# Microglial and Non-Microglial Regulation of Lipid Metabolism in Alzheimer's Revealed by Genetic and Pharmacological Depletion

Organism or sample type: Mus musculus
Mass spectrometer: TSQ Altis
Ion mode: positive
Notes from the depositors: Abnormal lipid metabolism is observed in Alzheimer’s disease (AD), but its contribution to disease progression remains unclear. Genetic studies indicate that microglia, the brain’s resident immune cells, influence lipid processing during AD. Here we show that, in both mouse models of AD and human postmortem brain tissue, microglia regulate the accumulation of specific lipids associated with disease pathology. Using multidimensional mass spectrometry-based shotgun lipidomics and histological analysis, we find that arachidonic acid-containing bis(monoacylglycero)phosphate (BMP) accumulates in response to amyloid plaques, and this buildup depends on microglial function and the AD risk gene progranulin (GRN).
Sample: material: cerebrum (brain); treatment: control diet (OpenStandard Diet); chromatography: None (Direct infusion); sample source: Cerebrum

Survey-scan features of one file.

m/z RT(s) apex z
881.5 59 2.5e5 -
865.8 60 3.1e5 -
706.4 301 8.5e5 -
624.4 301 7.2e5 -
728.4 301 4.1e5 -
926.8 301 2.6e5 -
613.4 302 3.3e5 1
616.4 303 3.3e5 -
888.4 303 2.6e5 -
910.5 305 3.1e5 1
718.0 305 2.6e5 -
647.7 305 2.4e5 -
945.4 305 2.4e5 -
824.4 306 9.4e5 -
686.4 307 3.3e5 -
942.5 307 2.5e5 -
879.3 307 2.4e5 -
897.6 308 5.6e5 1
878.2 308 2.4e5 -
874.6 309 5.1e5 -
883.5 311 4.3e5 1
614.3 311 2.7e5 -
946.5 311 2.6e5 -
876.6 312 4.3e5 -
932.6 312 3.5e5 1
966.6 313 2.5e5 -
958.5 313 2.4e5 -
915.8 315 4.1e5 -
639.7 315 3.1e5 -
892.3 315 2.5e5 -
610.4 316 6.7e5 1
609.5 316 6.0e5 -
895.7 316 3.3e5 -
894.7 316 2.8e5 -
876.9 316 2.7e5 -
940.7 316 2.6e5 -
907.5 316 2.4e5 -
823.5 317 7.2e5 -
827.5 317 3.7e5 -
870.1 317 3.3e5 -
